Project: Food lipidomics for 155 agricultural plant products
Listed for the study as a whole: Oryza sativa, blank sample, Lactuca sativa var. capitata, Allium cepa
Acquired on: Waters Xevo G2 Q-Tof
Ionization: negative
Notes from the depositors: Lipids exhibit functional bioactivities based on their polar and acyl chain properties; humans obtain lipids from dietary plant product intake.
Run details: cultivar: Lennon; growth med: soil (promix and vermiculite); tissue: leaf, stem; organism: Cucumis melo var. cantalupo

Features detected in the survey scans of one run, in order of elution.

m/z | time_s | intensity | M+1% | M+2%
144.8817 | 167 | 2.8e2 | - | -
261.8968 | 167 | 2.2e2 | - | -
930.5628 | 168 | 4.1e2 | - | -
671.4584 | 168 | 3.1e2 | - | -
243.8995 | 168 | 3.1e2 | - | -
123.0530 | 168 | 3.0e2 | - | -
672.4716 | 168 | 2.6e2 | - | -
255.8225 | 168 | 3.7e2 | - | -
854.5117 | 168 | 3.4e2 | - | -
845.4818 | 168 | 3.2e2 | - | -
107.0235 | 168 | 2.3e2 | - | -
697.4730 | 168 | 2.2e2 | - | -
762.4972 | 168 | 5.6e2 | - | -
669.4586 | 168 | 5.2e2 | - | -
691.4241 | 168 | 3.7e2 | - | -
919.5737 | 168 | 3.1e2 | - | -
857.5361 | 168 | 2.1e2 | - | -
863.4866 | 169 | 5.3e2 | - | -
774.4616 | 169 | 3.2e2 | - | -
997.5669 | 169 | 3.2e2 | - | -
101.9318 | 169 | 2.5e2 | - | -
970.5289 | 169 | 2.1e2 | - | -
134.0383 | 169 | 3.0e2 | - | -
935.5726 | 169 | 2.8e2 | - | -
692.4334 | 169 | 2.1e2 | - | -
221.8431 | 169 | 7.4e2 | - | -
257.8182 | 169 | 3.9e2 | - | -
828.4884 | 169 | 2.6e2 | - | -
771.1724 | 169 | 2.2e2 | - | -
159.9799 | 170 | 4.5e2 | - | -
827.5066 | 170 | 3.4e2 | - | -
320.7168 | 170 | 2.2e2 | - | -
324.7185 | 170 | 2.2e2 | - | -
833.4942 | 171 | 5.5e2 | - | -
930.5831 | 171 | 2.0e2 | - | -
671.4703 | 171 | 3.4e2 | - | -
838.5684 | 171 | 2.8e2 | - | -
134.8947 | 171 | 2.0e2 | - | -
261.8874 | 171 | 2.3e2 | - | -
953.5690 | 171 | 2.1e2 | - | -
908.5441 | 171 | 1.9e2 | - | -
134.0332 | 171 | 2.4e2 | - | -
123.0560 | 171 | 2.0e2 | - | -
830.5002 | 172 | 5.4e2 | - | -
144.9230 | 172 | 3.0e2 | - | -
144.8799 | 172 | 2.6e2 | - | -
910.5621 | 172 | 4.5e2 | - | -
961.5704 | 172 | 4.3e2 | - | -
929.5862 | 172 | 6.6e2 | - | -
693.4522 | 172 | 5.1e2 | - | -
160.8416 | 172 | 3.0e2 | - | -
833.5171 | 172 | 2.4e2 | - | -
935.5466 | 172 | 2.4e2 | - | -
864.5790 | 173 | 4.2e2 | - | -
1014.5505 | 173 | 4.2e2 | - | -
691.4396 | 173 | 4.0e2 | - | -
928.5861 | 173 | 3.2e2 | - | -
257.8254 | 173 | 2.9e2 | - | -
962.5947 | 173 | 2.4e2 | - | -
136.0520 | 173 | 2.2e2 | - | -
934.5638 | 173 | 3.5e2 | - | -
144.8762 | 173 | 2.3e2 | - | -
936.5568 | 173 | 4.4e2 | - | -
910.5879 | 173 | 3.4e2 | - | -
671.4677 | 173 | 4.2e2 | - | -
859.5340 | 173 | 3.0e2 | - | -
106.0430 | 173 | 2.6e2 | - | -
997.5562 | 174 | 5.6e2 | - | -
355.1559 | 174 | 3.8e2 | - | -
159.9740 | 174 | 3.3e2 | - | -
162.8381 | 174 | 3.3e2 | - | -
957.4706 | 174 | 2.7e2 | - | -
956.4696 | 174 | 2.4e2 | - | -
257.8205 | 174 | 2.2e2 | - | -
898.5812 | 174 | 2.2e2 | - | -
823.5314 | 175 | 2.7e2 | 51 | -
137.0305 | 175 | 2.0e2 | - | -
775.4676 | 176 | 3.7e2 | - | -
976.4758 | 176 | 1.9e2 | - | -
905.4714 | 177 | 5.0e2 | - | -
134.8943 | 177 | 3.8e2 | - | -
923.4389 | 177 | 2.4e2 | - | -
670.4550 | 177 | 2.0e2 | - | -
691.4296 | 178 | 4.1e2 | - | -
890.5307 | 178 | 6.3e2 | 67 | -
919.4869 | 178 | 3.0e2 | - | -
291.1959 | 178 | 2.9e2 | - | -
887.4827 | 179 | 4.5e2 | - | -
947.4740 | 179 | 3.7e2 | - | -
116.9245 | 179 | 2.8e2 | - | -
932.3994 | 179 | 2.3e2 | - | -
838.5378 | 180 | 7.4e2 | - | -
107.0275 | 180 | 2.7e2 | - | -
823.4807 | 181 | 4.9e2 | - | -
609.3799 | 181 | 2.9e2 | - | -
824.4830 | 182 | 4.2e2 | - | -
830.5239 | 182 | 3.5e2 | - | -
693.4449 | 182 | 3.6e2 | - | -
121.0409 | 182 | 2.5e2 | - | -
920.5813 | 182 | 2.2e2 | - | -
777.5015 | 182 | 2.2e2 | - | -
219.8476 | 182 | 5.3e2 | - | -
838.5213 | 182 | 4.8e2 | - | -
219.8447 | 182 | 6.8e2 | - | -
840.5376 | 182 | 3.1e2 | - | -
634.3920 | 182 | 3.0e2 | - | -
144.8833 | 182 | 2.6e2 | - | -
137.0107 | 182 | 2.6e2 | - | -
199.8056 | 183 | 6.7e2 | - | -
115.9216 | 183 | 4.9e2 | - | -
257.8219 | 183 | 4.7e2 | - | -
958.6018 | 183 | 5.4e2 | - | -
828.5039 | 183 | 3.6e2 | - | -
134.0356 | 183 | 3.5e2 | - | -
822.5237 | 183 | 2.3e2 | - | -
162.8379 | 183 | 2.0e2 | - | -
963.5875 | 183 | 2.0e2 | - | -
106.0416 | 183 | 2.4e2 | - | -
320.7201 | 183 | 2.2e2 | - | -
159.9777 | 183 | 2.1e2 | - | -
180.8412 | 183 | 5.9e2 | - | -
255.8214 | 183 | 3.2e2 | - | -
669.4497 | 184 | 6.6e2 | 31 | -
697.4859 | 184 | 3.3e2 | - | -
148.0494 | 184 | 2.4e2 | - | -
866.5828 | 184 | 3.6e2 | - | -
137.0109 | 184 | 2.9e2 | - | -
695.4615 | 184 | 2.3e2 | - | -
1060.5836 | 184 | 2.1e2 | - | -
820.5405 | 184 | 5.7e2 | - | -
322.7181 | 184 | 2.5e2 | - | -
938.5587 | 184 | 2.3e2 | - | -
948.5957 | 184 | 4.9e2 | - | -
671.4652 | 184 | 4.7e2 | - | -
930.6204 | 184 | 4.6e2 | - | -
832.5460 | 184 | 4.2e2 | - | -
964.5891 | 184 | 2.4e2 | - | -
844.5692 | 184 | 2.2e2 | - | -
691.4421 | 184 | 2.1e2 | - | -
820.5288 | 185 | 4.2e2 | 56 | -
101.9360 | 185 | 3.6e2 | - | -
963.6065 | 185 | 2.6e2 | - | -
958.4856 | 185 | 2.3e2 | - | -
936.5817 | 185 | 3.7e2 | - | -
982.5608 | 185 | 3.5e2 | - | -
867.5875 | 185 | 2.0e2 | - | -
991.5838 | 186 | 4.9e2 | 70 | -
947.5879 | 186 | 7.4e2 | - | -
856.5486 | 186 | 3.4e2 | - | -
693.4461 | 187 | 3.4e2 | - | -
622.4201 | 187 | 5.9e2 | - | -
669.4581 | 187 | 5.2e2 | 46 | -
811.4714 | 187 | 4.5e2 | - | -
927.5649 | 187 | 3.2e2 | - | -
144.9240 | 187 | 2.9e2 | - | -
759.4753 | 187 | 2.7e2 | - | -
838.5277 | 188 | 6.5e2 | - | -
672.4613 | 188 | 2.2e2 | - | -
771.1806 | 188 | 2.1e2 | - | -
633.4336 | 189 | 4.8e2 | - | -
825.4850 | 189 | 3.2e2 | - | -
807.5404 | 189 | 2.6e2 | - | -
320.7178 | 189 | 2.0e2 | - | -
832.5331 | 189 | 7.1e2 | - | -
745.4975 | 189 | 4.3e2 | - | -
736.4835 | 189 | 3.2e2 | - | -
812.4684 | 189 | 2.0e2 | - | -
967.4452 | 189 | 2.0e2 | - | -
823.5393 | 190 | 2.4e2 | - | -
734.2470 | 190 | 2.3e2 | - | -
318.7203 | 190 | 2.0e2 | - | -
671.4559 | 190 | 3.1e2 | - | -
255.8233 | 190 | 3.0e2 | - | -
926.5750 | 190 | 2.9e2 | - | -
134.0317 | 190 | 2.3e2 | - | -
101.9316 | 190 | 2.1e2 | - | -
822.5256 | 191 | 5.4e2 | - | -
924.6061 | 191 | 2.4e2 | - | -
195.8114 | 192 | 5.8e2 | - | -
884.5594 | 192 | 3.4e2 | - | -
123.0568 | 192 | 2.6e2 | - | -
842.5896 | 193 | 4.7e2 | 42 | -
939.4101 | 193 | 3.8e2 | - | -
885.5892 | 193 | 1.9e2 | - | -
923.6138 | 194 | 6.0e2 | - | -
799.4696 | 194 | 2.4e2 | - | -
888.6068 | 195 | 4.3e2 | - | -
825.4891 | 195 | 4.9e2 | - | -
905.4745 | 195 | 4.7e2 | - | -
816.5451 | 195 | 2.8e2 | - | -
597.3939 | 195 | 2.1e2 | - | -
633.4424 | 196 | 7.4e2 | - | -
970.5458 | 196 | 4.6e2 | - | -
943.5167 | 196 | 4.1e2 | - | -
120.0528 | 196 | 2.7e2 | - | -
932.5196 | 196 | 2.1e2 | - | -
692.4403 | 196 | 2.0e2 | - | -
610.4023 | 198 | 7.3e2 | - | -
803.4639 | 198 | 6.5e2 | - | -
299.2086 | 198 | 2.0e2 | - | -
